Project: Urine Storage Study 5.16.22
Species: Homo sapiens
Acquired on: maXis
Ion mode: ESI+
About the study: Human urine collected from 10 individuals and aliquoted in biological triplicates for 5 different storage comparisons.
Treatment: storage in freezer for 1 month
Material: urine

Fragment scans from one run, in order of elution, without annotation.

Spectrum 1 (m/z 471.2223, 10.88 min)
dominant (50-100%): 181.0842 / 209.0771 / 237.1058
intermediate (15-50%): 113.0582 / 121.0623 / 139.1113 / 183.0629 / 195.0623 / 223.0972

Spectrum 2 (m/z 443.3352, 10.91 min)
dominant (50-100%): 443.3349
minor (0-15%): 121.0616 / 123.0407 / 124.0448 / 137.0605 / 177.0872 / 193.0834 / 195.0991 / 235.1304 / 251.1258

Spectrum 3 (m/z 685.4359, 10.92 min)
dominant (50-100%): 685.4360

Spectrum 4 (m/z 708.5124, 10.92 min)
dominant (50-100%): 495.2660 / 551.3270 / 607.3912 / 663.4535
intermediate (15-50%): 496.2704 / 552.3319 / 608.3944 / 664.4581 / 708.5084
minor (0-15%): 439.2017 / 440.2063 / 497.2722 / 553.3387 / 609.3973 / 665.4637

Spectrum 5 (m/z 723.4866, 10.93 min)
dominant (50-100%): 685.4349
intermediate (15-50%): 495.2661 / 551.3282 / 607.3907 / 663.4540 / 686.4385
minor (0-15%): 439.2052 / 496.2671 / 552.3328 / 608.3935 / 664.4573

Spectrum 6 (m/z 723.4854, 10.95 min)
dominant (50-100%): 685.4349
intermediate (15-50%): 495.2657 / 551.3285 / 607.3898 / 686.4396
minor (0-15%): 496.2604 / 552.3323 / 608.3959 / 663.4548 / 664.4555 / 687.4375

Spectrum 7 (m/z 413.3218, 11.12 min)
dominant (50-100%): 413.3251
minor (0-15%): 123.0412 / 179.0687 / 181.0808 / 209.0793 / 223.0947 / 239.0911 / 263.1302 / 267.1171 / 279.1248 / 367.2585

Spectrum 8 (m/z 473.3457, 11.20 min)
dominant (50-100%): 473.3445
minor (0-15%): 123.0407 / 181.0836 / 193.0802 / 197.0788 / 209.0754 / 223.0936 / 281.1394 / 471.3300

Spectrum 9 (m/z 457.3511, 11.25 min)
dominant (50-100%): 457.3503
minor (0-15%): 123.0431 / 137.0558 / 165.0503 / 179.0678 / 181.0816 / 183.0620 / 195.0948 / 209.0786 / 237.1092 / 255.1203 / 325.1588 / 383.2047 / 455.2249

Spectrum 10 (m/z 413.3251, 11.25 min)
dominant (50-100%): 413.3237
intermediate (15-50%): 223.0926
minor (0-15%): 123.0380 / 179.0656 / 181.0808 / 183.0627 / 209.0800 / 225.0725 / 267.1154 / 411.2119

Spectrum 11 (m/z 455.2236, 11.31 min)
dominant (50-100%): 123.0422 / 137.0553 / 181.0827 / 209.0775 / 253.0995 / 267.1158
intermediate (15-50%): 124.0438 / 179.1061 / 193.0807 / 225.0762 / 268.1173 / 277.1432 / 309.1674

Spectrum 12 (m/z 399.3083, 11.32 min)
dominant (50-100%): 399.3068
minor (0-15%): 121.0622 / 123.0420 / 179.0640 / 197.0795 / 209.0797 / 255.1249 / 283.1146

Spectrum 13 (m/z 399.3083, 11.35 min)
dominant (50-100%): 399.3081
minor (0-15%): 121.0619 / 123.0420 / 197.0783 / 207.0993 / 237.1073

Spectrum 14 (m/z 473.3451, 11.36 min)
dominant (50-100%): 473.3435
minor (0-15%): 137.0545 / 209.0778 / 267.1168 / 471.2236 / 471.3231

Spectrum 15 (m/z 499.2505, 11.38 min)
dominant (50-100%): 123.0409 / 165.0511 / 181.0813 / 195.0989 / 197.0737 / 223.0948 / 237.1095
intermediate (15-50%): 121.0635 / 137.0533 / 139.0387 / 177.0961 / 179.0694 / 183.0640 / 251.0889 / 253.1018 / 267.1205 / 437.2176

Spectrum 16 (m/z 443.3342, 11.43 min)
dominant (50-100%): 443.3342
minor (0-15%): 123.0400 / 137.0560 / 165.0849 / 177.0889 / 181.0814 / 255.1252 / 311.1448 / 441.2072

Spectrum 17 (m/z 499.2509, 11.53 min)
dominant (50-100%): 123.0412 / 181.0829 / 209.0783 / 235.1292 / 237.1079 / 251.1190 / 295.1500 / 497.2692
intermediate (15-50%): 136.0455 / 193.0810 / 197.0761 / 251.0881 / 309.1634 / 497.2346

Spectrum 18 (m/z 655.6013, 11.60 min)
dominant (50-100%): 655.6016
minor (0-15%): 115.0724 / 123.0428 / 181.0839 / 195.0999 / 209.0809 / 211.0910 / 223.0975 / 295.1467 / 311.1480 / 349.1802 / 653.5878

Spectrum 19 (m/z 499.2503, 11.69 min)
dominant (50-100%): 123.0411 / 165.0503 / 193.0811 / 195.1002 / 197.0796 / 209.0793 / 221.1115 / 235.1303 / 237.1083 / 267.1159 / 295.1502 / 497.2827 / 499.2535
intermediate (15-50%): 179.1027 / 337.1628 / 409.1952

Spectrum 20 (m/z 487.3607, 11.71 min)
dominant (50-100%): 487.3616
minor (0-15%): 123.0419 / 207.0940 / 485.3526

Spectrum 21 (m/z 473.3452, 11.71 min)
dominant (50-100%): 473.3431
minor (0-15%): 123.0413 / 137.0554 / 165.0490 / 179.0672 / 197.0787 / 237.1117 / 387.2786 / 471.3316

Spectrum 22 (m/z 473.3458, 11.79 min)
dominant (50-100%): 473.3464
minor (0-15%): 123.0390 / 137.0558 / 197.0751 / 209.0733 / 237.1147 / 255.1233 / 267.1204 / 471.2954 / 471.3310

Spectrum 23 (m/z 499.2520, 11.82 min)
dominant (50-100%): 123.0416 / 181.0822 / 209.0780 / 237.1118
intermediate (15-50%): 137.0560 / 138.0661 / 183.0597 / 197.0814 / 235.1338 / 255.1244 / 279.1167 / 293.1691 / 497.2940 / 499.2519

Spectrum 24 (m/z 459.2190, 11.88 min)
dominant (50-100%): 457.3500
intermediate (15-50%): 123.0400
minor (0-15%): 183.0617 / 209.0726 / 239.0928 / 255.1202 / 269.1392

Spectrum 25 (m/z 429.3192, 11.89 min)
dominant (50-100%): 429.3210
minor (0-15%): 90.9766 / 181.0828 / 197.0787 / 237.1124 / 255.1214 / 267.1235

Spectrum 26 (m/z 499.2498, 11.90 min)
dominant (50-100%): 123.0409 / 177.0902 / 181.0827 / 237.1119
intermediate (15-50%): 163.0718 / 165.0518 / 193.0842 / 195.0973 / 197.0794 / 209.0751 / 253.1029 / 255.1226 / 265.1058 / 269.1329 / 351.1775

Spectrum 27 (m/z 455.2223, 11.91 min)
dominant (50-100%): 123.0393 / 164.0777 / 193.0827 / 197.0783 / 209.0748
intermediate (15-50%): 181.0822 / 211.0933 / 223.0909 / 237.1049 / 323.1469 / 453.2047 / 453.2402

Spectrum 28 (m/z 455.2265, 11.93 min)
dominant (50-100%): 123.0406 / 197.0745 / 209.0781
intermediate (15-50%): 164.0784 / 181.0823 / 193.0840 / 201.0834 / 207.0978 / 223.0946 / 235.0954 / 255.1232 / 265.1033 / 279.1180 / 309.1302 / 325.1604

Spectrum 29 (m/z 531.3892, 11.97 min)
dominant (50-100%): 531.3877
minor (0-15%): 123.0403 / 179.0691 / 197.0757 / 209.0784 / 223.0938 / 251.1230 / 529.2571 / 529.3768 / 529.4289

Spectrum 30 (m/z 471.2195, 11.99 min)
dominant (50-100%): 123.0392 / 179.1075 / 181.0868 / 197.0803 / 209.0743 / 249.1124 / 255.1264
intermediate (15-50%): 165.0528 / 193.0833 / 251.1257 / 411.1646
